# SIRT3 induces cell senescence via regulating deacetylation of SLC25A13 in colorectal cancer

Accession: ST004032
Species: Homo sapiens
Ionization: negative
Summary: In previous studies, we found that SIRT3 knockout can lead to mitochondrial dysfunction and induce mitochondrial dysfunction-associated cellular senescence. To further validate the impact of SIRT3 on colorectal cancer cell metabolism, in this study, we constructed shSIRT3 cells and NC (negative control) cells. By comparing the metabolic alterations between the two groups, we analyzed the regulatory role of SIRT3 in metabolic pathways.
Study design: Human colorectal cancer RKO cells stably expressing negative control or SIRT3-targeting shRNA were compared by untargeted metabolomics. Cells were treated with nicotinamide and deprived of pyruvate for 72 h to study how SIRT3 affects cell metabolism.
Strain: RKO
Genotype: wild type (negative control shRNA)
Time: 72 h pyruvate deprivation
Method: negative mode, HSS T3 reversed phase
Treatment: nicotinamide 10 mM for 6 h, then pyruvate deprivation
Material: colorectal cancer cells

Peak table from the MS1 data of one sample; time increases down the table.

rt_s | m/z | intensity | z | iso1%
493 | 464.223 | 1.6e6 | - | -
493 | 227.102 | 1.5e6 | - | -
493 | 216.087 | 1.2e6 | - | -
493 | 273.145 | 1.0e6 | - | -
493 | 225.087 | 8.7e5 | - | -
493 | 486.182 | 8.6e5 | - | -
493 | 82.952 | 8.5e5 | - | -
493 | 271.093 | 8.1e5 | - | -
493 | 501.193 | 7.5e5 | - | -
493 | 433.136 | 7.0e5 | - | -
493 | 259.038 | 6.1e5 | - | -
493 | 224.055 | 5.8e5 | - | -
493 | 359.156 | 4.7e5 | - | -
493 | 544.224 | 4.2e5 | - | -
493 | 518.116 | 3.9e5 | - | -
493 | 169.024 | 2.9e5 | - | -
493 | 125.023 | 2.3e5 | - | -
493 | 478.239 | 2.1e5 | - | -
494 | 318.027 | 2.0e6 | - | -
494 | 303.118 | 1.8e6 | - | -
494 | 219.099 | 1.8e6 | - | -
494 | 129.017 | 1.8e6 | - | -
494 | 342.086 | 1.5e6 | - | -
494 | 553.126 | 1.4e6 | - | -
494 | 271.014 | 1.1e6 | - | -
494 | 317.019 | 1.1e6 | - | -
494 | 308.098 | 1.0e6 | - | -
494 | 316.095 | 7.3e5 | - | -
494 | 144.028 | 6.7e5 | - | -
494 | 302.063 | 5.8e5 | - | -
494 | 313.025 | 5.6e5 | - | -
494 | 172.096 | 5.3e5 | - | -
494 | 328.150 | 5.1e5 | - | -
494 | 533.154 | 5.0e5 | - | -
494 | 306.990 | 4.8e5 | - | -
494 | 161.080 | 4.6e5 | - | -
494 | 276.061 | 4.3e5 | - | -
494 | 274.022 | 4.2e5 | - | -
494 | 332.124 | 3.9e5 | - | -
494 | 359.030 | 3.3e5 | - | -
494 | 267.019 | 3.1e5 | - | -
494 | 173.044 | 2.5e5 | - | -
494 | 343.096 | 1.6e6 | - | -
494 | 456.174 | 9.9e5 | - | -
494 | 227.139 | 7.8e5 | - | -
494 | 356.145 | 7.4e5 | - | -
494 | 293.150 | 3.9e5 | - | -
494 | 158.044 | 3.2e5 | - | -
494 | 94.028 | 3.0e5 | - | -
494 | 197.055 | 2.4e5 | - | -
496 | 393.132 | 2.1e6 | 1 | 36
496 | 96.968 | 1.6e6 | - | -
496 | 346.161 | 9.4e5 | - | -
496 | 298.139 | 8.3e5 | - | -
496 | 525.164 | 7.8e5 | - | -
496 | 411.025 | 7.0e5 | - | -
496 | 389.078 | 6.2e5 | - | -
496 | 186.075 | 5.2e5 | - | -
496 | 278.113 | 3.5e5 | - | -
496 | 452.250 | 3.0e5 | - | -
496 | 284.124 | 2.3e5 | - | -
496 | 399.187 | 2.2e5 | - | -
496 | 293.113 | 2.0e6 | 1 | 14
496 | 261.054 | 1.9e6 | 1 | 10
496 | 229.154 | 1.7e6 | - | -
496 | 284.160 | 1.6e6 | - | -
496 | 429.108 | 1.3e6 | - | -
496 | 575.164 | 1.2e6 | 1 | 27
496 | 220.097 | 9.8e5 | - | -
496 | 78.957 | 7.7e5 | - | -
496 | 237.017 | 7.6e5 | - | -
496 | 130.031 | 6.1e5 | - | -
496 | 241.082 | 5.2e5 | - | -
496 | 446.122 | 5.2e5 | - | -
496 | 275.103 | 4.0e5 | - | -
496 | 445.100 | 4.0e5 | - | -
496 | 277.122 | 4.0e5 | - | -
496 | 413.203 | 3.2e5 | - | -
496 | 165.031 | 3.0e5 | - | -
496 | 172.060 | 2.8e5 | - | -
496 | 350.134 | 2.7e5 | - | -
496 | 366.129 | 2.7e5 | - | -
496 | 198.050 | 2.3e5 | - | -
496 | 443.088 | 2.3e5 | - | -
496 | 114.054 | 2.3e5 | - | -
496 | 380.145 | 1.8e5 | - | -
496 | 244.082 | 1.7e5 | - | -
496 | 153.018 | 1.5e5 | - | -
497 | 288.071 | 1.3e6 | - | -
497 | 335.124 | 1.0e6 | - | -
497 | 214.071 | 9.9e5 | - | -
497 | 420.107 | 7.9e5 | - | -
497 | 415.090 | 7.1e5 | - | -
497 | 547.169 | 7.1e5 | - | -
497 | 1018.396 | 7.1e5 | 1 | 45
497 | 219.076 | 6.5e5 | - | -
497 | 261.087 | 6.0e5 | - | -
497 | 216.123 | 5.7e5 | - | -
497 | 116.049 | 5.7e5 | - | -
497 | 394.009 | 5.6e5 | - | -
497 | 370.127 | 5.4e5 | - | -
497 | 168.065 | 5.1e5 | - | -
497 | 390.015 | 4.8e5 | - | -
497 | 273.108 | 4.4e5 | - | -
497 | 305.116 | 4.4e5 | - | -
497 | 348.004 | 4.3e5 | - | -
497 | 349.012 | 4.3e5 | - | -
497 | 408.175 | 4.2e5 | - | -
497 | 324.192 | 4.1e5 | - | -
497 | 493.240 | 3.5e5 | - | -
497 | 168.040 | 3.2e5 | - | -
497 | 138.029 | 3.1e5 | - | -
497 | 182.055 | 3.1e5 | - | -
497 | 305.062 | 2.6e5 | - | -
497 | 408.140 | 1.9e5 | - | -
497 | 100.039 | 1.7e5 | - | -
497 | 353.007 | 1.6e5 | - | -
498 | 242.066 | 2.1e6 | - | -
498 | 394.055 | 1.6e6 | - | -
498 | 503.234 | 1.5e6 | 1 | 22
498 | 331.059 | 1.2e6 | - | -
498 | 333.075 | 1.1e6 | - | -
498 | 236.091 | 1.1e6 | - | -
498 | 517.159 | 7.8e5 | - | -
498 | 87.043 | 7.7e5 | - | -
498 | 281.110 | 4.9e5 | - | -
498 | 103.038 | 4.4e5 | - | -
498 | 219.086 | 4.3e5 | - | -
498 | 476.169 | 4.3e5 | - | -
498 | 322.124 | 3.7e5 | - | -
498 | 241.118 | 3.3e5 | - | -
498 | 80.915 | 2.9e5 | - | -
498 | 351.012 | 2.7e5 | - | -
498 | 610.183 | 2.7e5 | - | -
498 | 392.119 | 2.6e5 | - | -
498 | 299.160 | 2.4e5 | - | -
498 | 327.134 | 2.2e5 | - | -
499 | 365.134 | 5.8e5 | - | -
499 | 337.139 | 5.5e5 | - | -
499 | 381.213 | 3.3e5 | - | -
499 | 214.046 | 2.8e5 | - | -
499 | 326.207 | 2.0e5 | - | -
499 | 477.164 | 1.6e5 | - | -
500 | 305.080 | 1.1e6 | 1 | 15
500 | 333.090 | 8.9e5 | - | -
500 | 402.096 | 6.0e5 | - | -
500 | 245.059 | 4.6e5 | - | -
500 | 336.119 | 4.5e5 | - | -
500 | 274.119 | 2.4e5 | - | -
502 | 232.027 | 1.5e6 | - | -
502 | 307.129 | 9.3e5 | 1 | 17
502 | 318.145 | 6.9e5 | - | -
502 | 170.044 | 5.3e5 | - | -
502 | 263.139 | 5.3e5 | - | -
502 | 227.102 | 5.1e5 | - | -
502 | 287.106 | 4.6e5 | - | -
502 | 275.070 | 4.3e5 | 1 | 24
502 | 589.162 | 4.1e5 | - | -
502 | 344.181 | 4.1e5 | - | -
502 | 182.044 | 3.8e5 | - | -
502 | 339.077 | 3.1e5 | - | -
502 | 418.091 | 2.2e5 | - | -
502 | 126.054 | 1.8e5 | - | -
502 | 244.174 | 1.7e5 | - | -
502 | 784.147 | 1.9e6 | 1 | 29
502 | 318.109 | 5.8e5 | - | -
502 | 374.101 | 5.2e5 | - | -
502 | 369.051 | 4.3e5 | - | -
502 | 325.116 | 3.8e5 | - | -
502 | 406.161 | 3.4e5 | - | -
502 | 775.226 | 3.1e5 | - | -
502 | 187.060 | 2.7e5 | - | -
502 | 101.059 | 2.7e5 | - | -
502 | 307.092 | 2.7e5 | - | -
502 | 376.151 | 2.7e5 | - | -
502 | 300.030 | 2.1e5 | - | -
502 | 231.043 | 1.8e5 | - | -
504 | 342.166 | 9.9e5 | 1 | 15
504 | 144.065 | 9.5e5 | - | -
504 | 319.096 | 9.0e5 | - | -
504 | 452.115 | 1.8e5 | - | -
505 | 243.170 | 1.4e6 | - | -
505 | 462.154 | 6.5e5 | - | -
505 | 208.060 | 2.2e5 | - | -
505 | 319.132 | 1.6e5 | - | -
505 | 313.098 | 1.6e6 | - | -
505 | 117.054 | 9.3e5 | - | -
505 | 177.040 | 7.4e5 | - | -
505 | 315.095 | 5.9e5 | - | -
505 | 178.033 | 4.2e5 | 1 | 17
505 | 323.127 | 3.5e5 | - | -
505 | 199.071 | 3.4e5 | - | -
505 | 260.095 | 3.1e5 | - | -
505 | 501.164 | 3.1e5 | - | -
505 | 132.866 | 2.8e5 | - | -
505 | 361.083 | 2.8e5 | - | -
505 | 233.929 | 2.6e5 | - | -
505 | 372.213 | 2.4e5 | - | -
505 | 401.986 | 2.1e5 | - | -
505 | 391.114 | 2.0e5 | - | -
505 | 176.045 | 1.9e5 | - | -
505 | 229.071 | 1.7e5 | - | -
505 | 786.153 | 1.6e5 | - | -
506 | 438.125 | 2.0e6 | 1 | 19
506 | 222.076 | 1.5e6 | - | -
506 | 411.106 | 1.2e6 | - | -
506 | 271.165 | 9.6e5 | - | -
506 | 303.064 | 8.9e5 | 1 | 14
506 | 192.032 | 4.8e5 | - | -
506 | 273.145 | 4.5e5 | - | -
506 | 413.103 | 4.4e5 | - | -
506 | 261.091 | 3.3e5 | - | -
506 | 330.166 | 3.3e5 | - | -
506 | 336.879 | 2.8e5 | - | -
506 | 404.148 | 2.8e5 | - | -
506 | 368.020 | 2.7e5 | - | -
506 | 338.876 | 2.2e5 | - | -
506 | 443.125 | 1.8e5 | - | -
507 | 517.177 | 8.1e5 | - | -
507 | 230.066 | 6.3e5 | - | -
507 | 331.150 | 6.2e5 | - | -
507 | 98.034 | 2.0e5 | - | -
507 | 202.017 | 1.6e5 | - | -
507 | 305.116 | 1.6e5 | - | -
508 | 252.087 | 9.2e5 | - | -
508 | 519.120 | 8.4e5 | - | -
508 | 164.045 | 6.5e5 | - | -
508 | 309.111 | 5.8e5 | - | -
508 | 127.049 | 4.6e5 | - | -
508 | 306.037 | 3.4e5 | - | -
508 | 99.043 | 2.8e5 | - | -
508 | 151.049 | 2.6e5 | - | -
508 | 370.161 | 2.4e5 | - | -
508 | 314.882 | 2.3e5 | - | -
508 | 205.071 | 2.2e5 | - | -
508 | 134.863 | 2.0e5 | - | -
508 | 165.021 | 1.9e5 | - | -
508 | 374.138 | 1.6e5 | - | -
510 | 242.066 | 1.8e6 | - | -
510 | 293.113 | 7.5e5 | - | -
510 | 402.096 | 6.6e5 | - | -
510 | 437.085 | 5.6e5 | - | -
510 | 384.141 | 4.6e5 | - | -
510 | 116.070 | 4.5e5 | - | -
510 | 316.150 | 4.5e5 | - | -
510 | 453.080 | 2.6e5 | - | -
510 | 228.087 | 2.0e5 | - | -
510 | 163.023 | 1.7e5 | - | -
510 | 447.190 | 1.4e6 | - | -
510 | 426.188 | 8.4e5 | - | -
510 | 287.124 | 7.7e5 | - | -
510 | 214.071 | 7.3e5 | - | -
510 | 477.164 | 5.7e5 | - | -
510 | 402.132 | 4.7e5 | - | -
510 | 339.101 | 2.1e5 | - | -
510 | 333.146 | 2.0e5 | - | -
510 | 460.174 | 1.8e5 | - | -
511 | 206.048 | 1.3e6 | - | -
511 | 258.041 | 1.2e6 | - | -
511 | 350.894 | 1.2e6 | - | -
511 | 277.155 | 1.2e6 | 1 | 17
511 | 253.049 | 1.1e6 | - | -
511 | 352.891 | 1.1e6 | - | -
511 | 838.428 | 8.8e5 | 1 | 38
511 | 148.042 | 7.9e5 | - | -
511 | 275.031 | 5.4e5 | - | -
511 | 354.888 | 4.0e5 | - | -
511 | 112.039 | 3.5e5 | - | -
511 | 301.176 | 2.8e5 | - | -
511 | 353.047 | 2.7e5 | - | -
511 | 213.075 | 1.6e5 | - | -
512 | 88.002 | 2.1e6 | - | -
512 | 107.023 | 1.5e6 | - | -
512 | 98.023 | 1.5e6 | - | -
512 | 113.034 | 1.2e6 | - | -
512 | 99.018 | 1.1e6 | - | -
512 | 114.018 | 1.0e6 | - | -
512 | 250.107 | 9.8e5 | 1 | 13
512 | 96.007 | 9.3e5 | - | -
512 | 140.045 | 7.6e5 | - | -
512 | 86.023 | 7.4e5 | - | -
512 | 155.044 | 6.8e5 | - | -
512 | 123.018 | 6.3e5 | - | -
512 | 152.045 | 5.8e5 | - | -
512 | 138.029 | 5.3e5 | - | -
512 | 129.029 | 5.0e5 | - | -
512 | 479.195 | 4.2e5 | - | -
512 | 110.023 | 4.1e5 | - | -
512 | 153.029 | 4.0e5 | - | -
512 | 139.013 | 3.3e5 | - | -
512 | 97.039 | 3.1e5 | - | -
512 | 159.039 | 3.1e5 | - | -
512 | 126.018 | 2.6e5 | - | -
512 | 171.039 | 2.5e5 | - | -
512 | 109.002 | 2.4e5 | - | -
512 | 97.002 | 2.4e5 | - | -
512 | 167.044 | 2.4e5 | - | -
512 | 210.051 | 2.3e5 | - | -
512 | 112.021 | 2.0e5 | - | -
512 | 184.035 | 2.0e5 | - | -
512 | 94.003 | 1.8e5 | - | -
512 | 75.007 | 1.8e5 | - | -
512 | 111.007 | 1.7e5 | - | -
512 | 183.039 | 1.6e5 | - | -
514 | 401.239 | 1.7e6 | 1 | 21
514 | 384.249 | 1.2e6 | - | -
514 | 102.018 | 1.1e6 | - | -
514 | 130.013 | 5.2e5 | - | -
514 | 200.988 | 5.1e5 | - | -
514 | 103.002 | 5.0e5 | - | -
514 | 416.148 | 4.3e5 | - | -
514 | 143.033 | 3.9e5 | - | -
514 | 374.220 | 3.1e5 | - | -
514 | 115.013 | 2.9e5 | - | -
514 | 143.044 | 2.8e5 | - | -
514 | 365.134 | 2.5e5 | - | -
514 | 118.013 | 2.5e5 | - | -
514 | 159.028 | 2.3e5 | - | -
514 | 127.038 | 1.8e5 | - | -
515 | 220.063 | 1.9e6 | 1 | 17
515 | 295.910 | 1.3e6 | - | -
515 | 202.108 | 7.6e5 | - | -
515 | 275.853 | 5.2e5 | - | -
515 | 343.095 | 5.0e5 | - | -
515 | 277.850 | 3.5e5 | - | -
515 | 285.882 | 2.9e5 | - | -
515 | 196.993 | 2.6e5 | - | -
515 | 438.132 | 1.5e5 | - | -
516 | 188.091 | 2.1e6 | - | -
516 | 176.037 | 1.1e6 | - | -
516 | 300.902 | 1.0e6 | - | -
516 | 302.899 | 7.0e5 | - | -
516 | 259.129 | 4.5e5 | - | -
516 | 358.197 | 3.9e5 | - | -
516 | 330.166 | 3.4e5 | - | -
516 | 233.102 | 3.0e5 | - | -
516 | 212.091 | 3.0e5 | - | -
516 | 304.132 | 2.5e5 | - | -
516 | 373.114 | 2.4e5 | - | -
516 | 201.075 | 2.4e5 | - | -
516 | 241.072 | 2.2e5 | - | -
516 | 333.075 | 2.2e5 | - | -
516 | 170.081 | 2.2e5 | - | -
516 | 98.059 | 1.9e5 | - | -
516 | 436.109 | 1.8e5 | - | -
516 | 138.054 | 1.8e5 | - | -
516 | 283.082 | 1.6e5 | - | -
517 | 189.856 | 4.5e5 | - | -
517 | 428.111 | 2.0e5 | - | -
517 | 474.153 | 1.9e5 | - | -
518 | 289.100 | 2.0e6 | 1 | 18
518 | 333.090 | 1.0e6 | - | -
518 | 303.064 | 4.1e5 | - | -
518 | 311.139 | 3.4e5 | - | -
518 | 537.182 | 3.1e5 | - | -
518 | 245.059 | 2.6e5 | - | -
518 | 215.102 | 2.0e5 | - | -
518 | 290.033 | 1.8e5 | - | -
518 | 503.152 | 1.6e5 | - | -
519 | 321.090 | 3.8e5 | - | -
519 | 436.171 | 2.8e5 | - | -
519 | 243.032 | 2.2e5 | - | -
519 | 199.071 | 1.6e5 | - | -
520 | 159.064 | 1.8e6 | - | -
520 | 225.006 | 3.9e5 | - | -
520 | 209.988 | 2.3e5 | - | -
520 | 464.205 | 2.2e5 | - | -
520 | 224.920 | 1.9e5 | - | -
521 | 515.180 | 7.1e5 | 1 | 27
521 | 759.177 | 4.7e5 | 1 | 42
521 | 103.918 | 4.2e5 | - | -
521 | 273.090 | 2.4e5 | - | -
521 | 173.055 | 2.3e5 | - | -
521 | 196.133 | 2.1e5 | - | -
521 | 358.161 | 2.1e5 | - | -
521 | 356.182 | 1.9e5 | - | -
521 | 156.040 | 1.6e5 | - | -
522 | 514.323 | 1.9e6 | 1 | 31
522 | 497.333 | 1.2e6 | 1 | 26
522 | 95.023 | 9.5e5 | - | -
522 | 462.190 | 6.0e5 | 1 | 20
522 | 500.169 | 5.6e5 | - | -
522 | 224.055 | 3.4e5 | - | -
522 | 487.304 | 2.4e5 | - | -
522 | 193.072 | 2.0e5 | - | -
523 | 138.029 | 3.7e5 | - | -
523 | 504.200 | 1.9e5 | - | -
523 | 203.091 | 1.9e5 | - | -
523 | 149.034 | 1.6e5 | - | -
523 | 916.424 | 1.5e5 | - | -
524 | 199.803 | 1.7e6 | - | -
524 | 241.118 | 1.5e6 | - | -
524 | 174.954 | 7.4e5 | - | -
524 | 187.859 | 7.4e5 | - | -
524 | 229.027 | 6.1e5 | - | -
524 | 207.835 | 6.0e5 | - | -
524 | 205.838 | 5.8e5 | - | -
524 | 222.828 | 5.2e5 | - | -
524 | 162.837 | 5.0e5 | - | -
524 | 224.825 | 4.9e5 | - | -
